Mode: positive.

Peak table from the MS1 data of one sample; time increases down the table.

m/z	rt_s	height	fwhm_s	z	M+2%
502.435	968	5.8e1	6	-	-
547.387	968	4.6e1	4	-	-
402.292	968	4.4e1	18	-	-
571.469	969	1.2e2	7	-	-
489.379	969	1.2e2	4	-	-
587.503	969	1.1e2	6	-	-
477.405	969	1.0e2	4	-	-
455.388	969	1.0e2	6	-	-
648.628	969	8.6e1	9	1	-
182.965	969	7.8e1	4	-	-
619.584	969	7.8e1	10	-	-
422.365	969	7.4e1	4	-	-
611.508	969	5.3e1	4	-	-
359.242	969	3.4e1	4	-	-
528.552	969	3.4e1	7	-	-
494.814	969	3.3e1	9	-	-
584.489	969	1.1e2	3	-	-
465.400	969	9.3e1	6	-	-
475.398	969	8.7e1	5	-	-
397.332	969	6.7e1	6	-	-
619.457	969	5.4e1	4	-	-
790.589	969	5.2e1	7	-	-
678.691	969	5.1e1	7	-	-
354.282	969	4.9e1	5	-	-
322.294	969	4.1e1	14	-	-
405.330	969	3.3e1	5	-	-
560.509	970	1.2e2	15	-	-
591.554	970	9.3e1	6	-	-
499.402	970	8.8e1	6	-	-
479.426	970	8.0e1	9	-	-
703.549	970	7.7e1	5	-	-
377.292	970	6.9e1	4	-	-
429.318	970	5.8e1	21	-	-
486.401	970	5.6e1	13	-	-
141.987	970	3.9e1	7	-	-
747.579	970	3.9e1	6	-	-
702.543	970	1.0e2	20	-	-
620.598	970	1.0e2	5	-	-
487.387	970	9.2e1	7	-	-
436.376	970	8.7e1	8	-	-
642.575	970	8.2e1	3	-	-
473.376	970	7.2e1	4	-	-
555.561	970	5.8e1	6	-	-
419.332	970	5.7e1	4	-	-
355.298	970	5.1e1	4	-	-
623.628	970	5.0e1	4	-	-
368.314	970	4.8e1	8	-	-
660.484	970	4.7e1	7	-	-
669.568	970	4.4e1	6	-	-
606.585	971	1.2e2	5	-	-
579.564	971	9.6e1	25	-	-
489.413	971	9.3e1	4	-	-
518.458	971	9.2e1	10	-	-
567.564	971	9.0e1	7	-	-
596.617	971	7.1e1	9	-	-
408.358	971	7.1e1	4	-	-
672.518	971	5.4e1	3	-	-
186.979	971	5.3e1	5	-	-
349.289	971	4.9e1	13	-	-
689.528	971	4.7e1	8	-	-
834.616	971	4.3e1	6	-	-
618.592	971	1.2e2	11	-	-
423.353	971	1.1e2	14	-	-
459.354	971	8.5e1	11	-	-
517.439	971	8.1e1	10	-	-
474.391	971	6.2e1	6	-	-
540.436	971	5.5e1	4	-	-
291.249	971	5.5e1	6	-	-
365.283	971	4.9e1	5	-	-
366.315	972	1.1e2	10	-	-
452.404	972	1.1e2	34	-	-
493.451	972	8.8e1	4	-	-
636.630	972	8.8e1	9	-	-
596.606	972	6.5e1	5	-	-
641.532	972	6.2e1	5	-	-
467.431	972	5.9e1	7	-	-
565.442	972	4.7e1	7	-	-
674.662	972	4.6e1	4	-	-
581.481	972	4.6e1	4	-	-
458.353	972	4.3e1	7	-	-
444.342	972	4.2e1	4	-	-
717.545	972	3.7e1	4	-	-
546.490	972	1.2e2	6	-	-
366.318	972	1.0e2	43	-	-
616.579	972	1.0e2	19	-	-
460.378	972	5.4e1	9	-	-
553.439	972	4.8e1	4	-	-
568.574	973	1.2e2	24	1	-
557.460	973	1.1e2	12	-	-
676.675	973	6.0e1	6	-	-
582.477	973	4.8e1	6	-	-
431.327	973	3.5e1	4	-	-
594.488	973	3.4e1	4	-	-
602.550	973	1.2e2	5	-	-
599.502	973	9.1e1	5	-	-
513.413	973	7.7e1	4	-	-
411.363	973	7.4e1	5	-	-
555.450	973	6.2e1	10	-	-
427.395	973	4.9e1	7	-	-
661.628	973	4.3e1	3	-	-
744.591	973	4.1e1	4	-	-
378.297	973	4.1e1	6	-	-
458.358	973	3.7e1	9	-	-
536.163	973	3.5e1	6	-	-
620.608	974	1.1e2	26	-	-
521.475	974	9.9e1	17	-	-
465.407	974	9.8e1	13	-	-
422.369	974	8.2e1	22	-	-
526.525	974	8.1e1	6	-	-
498.503	974	7.9e1	7	-	-
624.631	974	7.8e1	11	-	-
658.631	974	6.0e1	16	1	102
664.667	974	5.3e1	5	-	-
654.600	974	5.2e1	4	-	-
713.625	974	4.3e1	4	-	-
370.343	974	3.4e1	4	-	-
319.300	974	3.3e1	4	-	-
702.541	974	1.1e2	8	-	-
182.972	974	8.6e1	4	-	-
481.443	974	7.7e1	3	-	-
610.626	974	7.5e1	6	-	-
511.494	974	6.8e1	5	-	-
409.360	974	6.5e1	6	-	-
595.512	974	5.4e1	5	-	-
398.370	974	4.6e1	12	-	-
382.337	974	3.8e1	9	-	-
463.395	975	1.0e2	29	-	-
449.379	975	9.0e1	19	-	-
477.412	975	8.7e1	10	-	-
616.458	975	7.2e1	6	-	-
217.103	975	5.5e1	17	-	-
313.241	975	5.4e1	7	-	-
355.292	975	5.1e1	13	-	-
546.488	975	1.2e2	19	-	-
468.389	975	1.1e2	5	-	-
506.466	975	1.1e2	10	-	-
640.582	975	7.5e1	10	-	-
469.434	975	5.5e1	3	-	-
660.504	975	5.4e1	7	-	-
635.627	975	4.9e1	5	-	-
527.532	975	4.0e1	4	-	-
375.277	975	3.5e1	5	-	-
791.586	975	3.2e1	5	-	-
604.570	976	1.2e2	4	-	-
618.583	976	1.1e2	4	-	-
480.438	976	1.0e2	2	-	-
582.590	976	9.1e1	17	-	-
532.481	976	9.0e1	5	-	-
493.443	976	8.5e1	15	-	-
478.425	976	8.3e1	10	-	-
503.433	976	7.8e1	4	-	-
397.335	976	7.0e1	6	-	-
712.612	976	5.5e1	9	-	-
541.433	976	5.4e1	4	-	-
389.281	976	4.2e1	9	-	-
456.440	976	4.1e1	5	-	-
563.513	976	1.2e2	7	-	-
549.515	976	1.1e2	6	-	-
630.474	976	5.5e1	7	-	-
392.309	976	4.3e1	2	-	-
574.525	977	1.1e2	8	-	-
648.639	977	8.2e1	13	-	-
613.516	977	7.3e1	16	-	-
659.518	977	7.0e1	6	-	-
273.165	977	6.9e1	4	-	-
382.343	977	4.2e1	5	-	-
692.701	977	4.0e1	9	-	-
195.123	977	3.7e1	26	-	-
598.625	977	3.7e1	5	-	-
456.450	977	3.2e1	5	-	-
357.262	977	1.1e2	12	-	-
630.192	977	8.6e1	2	-	-
603.548	977	8.3e1	5	-	-
626.548	977	8.0e1	8	-	-
790.595	977	4.5e1	9	-	-
610.187	977	4.1e1	11	-	-
510.492	978	1.1e2	13	-	-
495.462	978	8.9e1	3	-	-
521.466	978	8.8e1	4	-	-
642.215	978	8.5e1	4	1	-
473.375	978	7.0e1	3	-	-
488.399	978	6.6e1	7	-	-
429.312	978	5.9e1	5	-	-
690.683	978	5.7e1	6	-	-
371.102	978	4.8e1	5	-	-
532.469	978	1.0e2	10	-	-
568.580	978	9.4e1	4	-	-
656.570	978	8.8e1	9	-	-
589.542	978	6.6e1	5	-	-
313.233	978	5.6e1	6	-	-
678.688	978	5.4e1	8	-	-
744.590	978	4.5e1	3	-	-
542.562	978	3.9e1	11	-	-
714.686	978	3.5e1	7	-	-
565.530	979	1.0e2	5	-	-
507.459	979	1.0e2	20	-	-
518.463	979	9.0e1	7	-	-
435.365	979	8.5e1	29	-	-
646.625	979	8.1e1	9	-	-
499.396	979	7.7e1	5	-	-
394.343	979	7.1e1	10	-	-
541.556	979	5.1e1	5	-	-
719.424	979	5.0e1	3	-	-
715.586	979	4.7e1	3	-	-
403.298	979	3.7e1	15	-	-
455.398	979	9.2e1	3	-	-
634.622	979	8.6e1	5	-	-
501.400	979	7.6e1	3	-	-
541.442	979	6.8e1	6	-	-
514.424	979	6.3e1	8	-	-
663.462	979	5.1e1	4	-	-
615.502	980	1.0e2	5	-	-
506.458	980	9.9e1	4	-	-
492.442	980	8.7e1	13	-	-
582.596	980	8.6e1	3	-	-
377.299	980	8.0e1	11	-	-
674.657	980	6.7e1	6	-	-
486.382	980	5.4e1	4	-	-
687.567	980	5.0e1	5	-	-
103.957	980	5.0e1	30	-	-
505.439	980	9.5e1	13	-	-
443.341	980	7.9e1	4	-	-
336.304	980	7.7e1	4	-	-
616.583	980	7.3e1	3	-	-
478.434	980	7.3e1	9	-	-
476.412	980	7.2e1	18	-	-
540.431	980	6.9e1	5	-	-
433.345	980	6.5e1	16	-	-
141.958	980	5.4e1	6	-	-
425.366	981	9.4e1	4	-	-
584.489	981	8.8e1	4	-	-
408.361	981	7.6e1	13	-	-
627.522	981	7.4e1	3	-	-
273.168	981	7.3e1	11	-	-
365.286	981	4.8e1	7	-	-
623.630	981	4.4e1	4	-	-
611.192	981	3.8e1	8	-	-
370.347	981	3.5e1	4	-	-
978.726	981	3.5e1	5	-	-
461.279	981	3.2e1	4	-	-
480.437	981	1.1e2	12	-	-
650.652	981	8.5e1	4	-	-
461.374	981	7.9e1	11	-	-
746.560	981	7.4e1	6	1	-
644.600	981	7.3e1	4	-	-
964.726	981	6.8e1	6	-	-
511.496	981	6.6e1	7	-	-
714.570	981	6.4e1	6	-	-
969.677	981	6.3e1	4	1	-
941.628	981	4.2e1	3	-	-
491.404	982	1.1e2	6	-	-
509.472	982	9.4e1	7	-	-
544.465	982	8.0e1	19	-	-
525.498	982	7.8e1	2	-	-
467.425	982	7.7e1	6	-	-
567.569	982	7.2e1	3	-	-
672.533	982	5.4e1	4	-	-
427.384	982	5.2e1	3	-	-
609.621	982	5.1e1	4	-	-
471.360	982	5.1e1	10	-	-
661.501	982	4.0e1	5	-	-
602.560	982	1.2e2	21	-	-
531.439	982	1.0e2	4	-	-
925.659	982	1.0e2	4	-	-
447.358	982	9.4e1	9	-	-
448.385	982	7.0e1	5	-	-
429.307	982	6.5e1	10	-	-
349.291	982	5.2e1	7	-	-
688.527	982	3.6e1	7	-	-
617.523	983	1.0e2	4	-	-
616.575	983	1.0e2	16	-	-
545.460	983	9.9e1	9	-	-
591.547	983	8.2e1	3	-	-
505.448	983	8.0e1	10	-	-
526.535	983	7.5e1	31	-	-
433.353	983	7.0e1	6	-	-
643.549	983	6.9e1	9	-	-
502.425	983	6.6e1	7	-	-
607.599	983	6.5e1	9	-	-
313.237	983	5.4e1	3	-	-
553.430	983	4.7e1	5	-	-
521.469	983	9.6e1	3	-	-
568.468	983	6.4e1	11	-	-
688.676	983	6.1e1	14	-	-
547.405	983	6.0e1	5	-	-
409.358	983	5.6e1	9	-	-
934.702	983	4.9e1	6	-	-
484.493	983	4.5e1	3	-	-
925.646	984	1.2e2	4	1	-
577.523	984	1.2e2	6	-	-
608.606	984	1.2e2	7	-	-
582.586	984	1.0e2	17	-	-
506.464	984	9.8e1	4	-	-
532.474	984	9.6e1	7	-	-
642.556	984	9.1e1	6	-	-
477.408	984	8.9e1	6	-	-
439.388	984	8.8e1	25	-	-
498.498	984	6.1e1	18	-	-
674.498	984	5.3e1	4	-	-
569.585	984	4.7e1	10	-	-
660.487	984	4.7e1	5	-	-
352.304	984	4.5e1	18	-	-
353.286	984	4.0e1	9	-	-
634.613	984	1.1e2	11	-	-
380.324	984	1.1e2	24	-	-
450.399	984	1.0e2	7	-	-
436.388	984	1.0e2	7	-	-
563.521	984	9.8e1	5	-	-
494.464	984	9.7e1	5	-	-
487.374	984	9.5e1	5	-	-
622.620	984	9.5e1	9	-	-
523.498	984	8.3e1	5	-	-
589.515	984	8.2e1	5	-	-
561.501	984	7.3e1	5	-	-
660.634	984	6.6e1	5	-	-
657.551	984	6.6e1	4	-	-
448.379	984	6.4e1	9	-	-
368.313	984	6.2e1	9	-	-
882.616	984	6.2e1	4	-	-
897.599	984	5.9e1	6	-	-
291.250	984	5.4e1	11	-	-
579.473	984	4.8e1	4	-	-
385.291	984	4.0e1	4	-	-
628.192	984	3.8e1	3	-	-
682.621	984	3.7e1	4	-	-
685.533	985	1.1e2	8	1	-
877.665	985	9.9e1	7	-	-
630.587	985	8.3e1	6	-	-
394.342	985	7.5e1	15	-	-
595.502	985	6.6e1	4	-	-
354.291	985	6.6e1	22	-	-
674.647	985	6.4e1	5	-	-
420.361	985	5.6e1	11	-	-
610.187	985	4.9e1	10	-	-
398.376	985	4.2e1	5	-	-
636.630	985	9.2e1	5	-	-
509.480	985	7.5e1	9	-	-
533.366	985	5.6e1	11	-	-
511.396	985	5.1e1	5	-	-
689.538	985	5.0e1	6	-	-
365.293	985	3.9e1	6	-	-
431.339	985	3.8e1	12	-	-
881.620	986	1.2e2	7	-	-
598.525	986	9.0e1	7	-	-
488.398	986	7.5e1	6	-	-
544.473	986	7.1e1	4	-	-
846.646	986	6.8e1	5	1	-
354.286	986	6.1e1	4	-	-
890.675	986	5.6e1	7	1	-
470.460	986	4.8e1	7	-	-
355.298	986	4.8e1	13	-	-
384.354	986	4.5e1	9	-	-
711.618	986	3.5e1	4	-	-
423.359	986	9.8e1	5	-	-
495.455	986	8.3e1	8	-	-
474.394	986	5.6e1	11	-	-
560.508	987	9.6e1	13	-	-
437.374	987	9.2e1	20	-	-
525.510	987	8.6e1	7	-	-
465.413	987	8.3e1	4	-	-
443.332	987	7.9e1	5	-	-
575.524	987	7.5e1	3	-	-
589.546	987	7.0e1	7	-	-
795.564	987	5.1e1	8	-	-
102.074	987	3.2e1	4	-	-
542.435	987	1.2e2	12	-	-
422.373	987	7.9e1	8	-	-
393.317	987	6.3e1	19	-	-
500.405	987	5.0e1	4	-	-
791.598	987	4.3e1	5	-	-
403.300	987	4.1e1	4	-	-
322.294	987	3.3e1	8	-	-
391.294	988	1.2e2	10	-	-
593.545	988	1.1e2	6	-	-
616.469	988	1.1e2	5	-	-
605.551	988	9.5e1	5	-	-
577.540	988	9.2e1	5	-	-
547.489	988	8.6e1	3	-	-
581.568	988	6.4e1	6	-	-
457.353	988	6.0e1	6	-	-
460.376	988	5.9e1	13	-	-
527.434	988	1.1e2	19	-	-
648.632	988	9.7e1	15	-	-
629.531	988	9.2e1	4	-	-
459.349	988	9.0e1	12	-	-
659.539	988	8.8e1	7	-	-
611.508	988	8.5e1	5	-	-
599.509	988	8.3e1	10	-	-
703.551	988	7.8e1	11	-	-
640.561	988	7.0e1	6	-	-
809.547	988	6.6e1	6	-	-
433.348	988	6.5e1	30	-	-
704.531	988	6.0e1	9	-	-
412.383	988	5.6e1	3	-	-
686.643	988	5.5e1	3	-	-
313.230	988	5.5e1	5	-	-
182.969	988	5.1e1	2	-	-
381.322	988	5.0e1	15	-	-
735.419	988	4.2e1	4	-	-
533.473	989	1.1e2	13	-	-
